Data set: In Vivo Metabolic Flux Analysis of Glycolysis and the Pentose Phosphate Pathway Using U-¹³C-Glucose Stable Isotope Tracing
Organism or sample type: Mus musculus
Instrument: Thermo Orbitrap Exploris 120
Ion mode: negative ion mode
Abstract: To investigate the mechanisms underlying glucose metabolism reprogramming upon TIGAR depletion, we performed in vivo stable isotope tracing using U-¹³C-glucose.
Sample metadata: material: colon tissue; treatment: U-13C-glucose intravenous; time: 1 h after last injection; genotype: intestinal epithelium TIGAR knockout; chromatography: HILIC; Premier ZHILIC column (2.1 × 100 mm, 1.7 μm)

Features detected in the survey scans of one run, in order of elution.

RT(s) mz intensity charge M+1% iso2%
231 886.205 6.4e5 1 29 28
231 106.981 6.4e5 - - -
231 150.023 2.0e5 - - -
232 112.052 1.9e6 - - -
232 380.091 1.1e6 - - -
232 81.953 6.0e5 - - -
232 94.981 2.6e5 - - -
232 91.050 2.1e6 - - -
232 505.106 2.1e6 1 12 18
232 636.176 7.9e5 - - -
232 229.987 5.5e5 - - -
232 761.190 4.9e5 1 36 -
232 71.014 9.1e5 - - -
232 511.161 4.7e5 - - -
232 80.965 3.8e5 - - -
232 192.023 2.8e5 - - -
232 892.259 2.5e5 - - -
232 135.030 1.8e6 1 18 -
232 116.929 6.9e5 - - -
232 209.030 6.1e5 - - -
232 103.004 5.4e5 - - -
232 111.009 4.4e5 - - -
232 293.033 3.8e5 - - -
232 139.043 2.9e5 - - -
232 185.013 2.8e5 - - -
232 146.018 2.7e5 - - -
232 767.246 2.5e5 - - -
233 115.004 1.1e6 - - -
233 72.993 6.9e5 - - -
233 771.062 2.4e5 - - -
233 119.976 1.1e6 - - -
233 521.033 6.7e5 - - -
233 396.019 6.2e5 - - -
233 147.030 3.8e5 - - -
233 211.039 3.5e5 - - -
233 159.077 2.5e5 - - -
233 777.118 2.5e5 - - -
233 652.103 2.2e5 - - -
233 306.076 2.2e5 - - -
233 189.088 2.0e5 - - -
233 135.030 1.4e6 - - -
233 418.001 1.3e6 - - -
234 89.024 2.0e6 - - -
234 424.055 1.1e6 - - -
234 85.004 4.5e5 - - -
234 92.034 4.4e5 - - -
234 282.027 3.5e5 - - -
234 221.030 5.9e5 - - -
234 203.082 3.5e5 - - -
234 208.119 2.2e5 - - -
234 173.053 2.1e6 - - -
234 252.046 2.0e6 - - -
234 90.047 1.6e6 - - -
234 419.063 1.4e6 - - -
234 171.047 1.2e6 - - -
234 523.067 7.4e5 - - -
234 255.056 5.3e5 - - -
234 459.078 5.2e5 - - -
234 217.003 3.3e5 - - -
234 208.006 3.1e5 - - -
234 288.013 1.7e6 - - -
234 826.068 1.6e6 - - -
234 868.090 1.4e6 - - -
234 501.066 1.3e6 - - -
234 583.069 1.3e6 - - -
234 337.060 1.3e6 - - -
234 294.068 1.2e6 - - -
234 665.072 1.0e6 - - -
234 950.093 8.6e5 - - -
234 990.074 5.3e5 - - -
234 829.078 5.2e5 - - -
235 780.032 2.1e6 1 23 -
235 862.035 9.4e5 - - -
235 447.035 5.6e5 - - -
235 944.037 5.0e5 - - -
235 977.021 3.0e5 - - -
235 362.982 5.0e5 - - -
235 96.757 3.1e5 - - -
235 920.547 7.0e5 - - -
235 783.025 4.0e5 - - -
235 137.759 2.8e5 - - -
235 701.023 8.3e5 - - -
235 280.979 3.9e5 - - -
236 88.561 1.7e6 - - -
236 1002.550 1.3e6 - - -
236 920.046 1.3e6 - - -
236 127.001 1.2e6 - - -
236 203.082 1.0e6 - - -
236 619.019 9.4e5 - - -
236 97.672 7.9e5 - - -
236 891.025 6.3e5 - - -
236 308.031 3.9e5 - - -
236 865.029 3.8e5 - - -
236 384.972 3.1e5 - - -
236 73.029 2.5e5 - - -
236 117.258 2.5e5 - - -
236 961.549 1.3e6 - - -
236 70.449 9.7e5 - - -
236 291.007 9.6e5 - - -
236 283.029 5.1e5 - - -
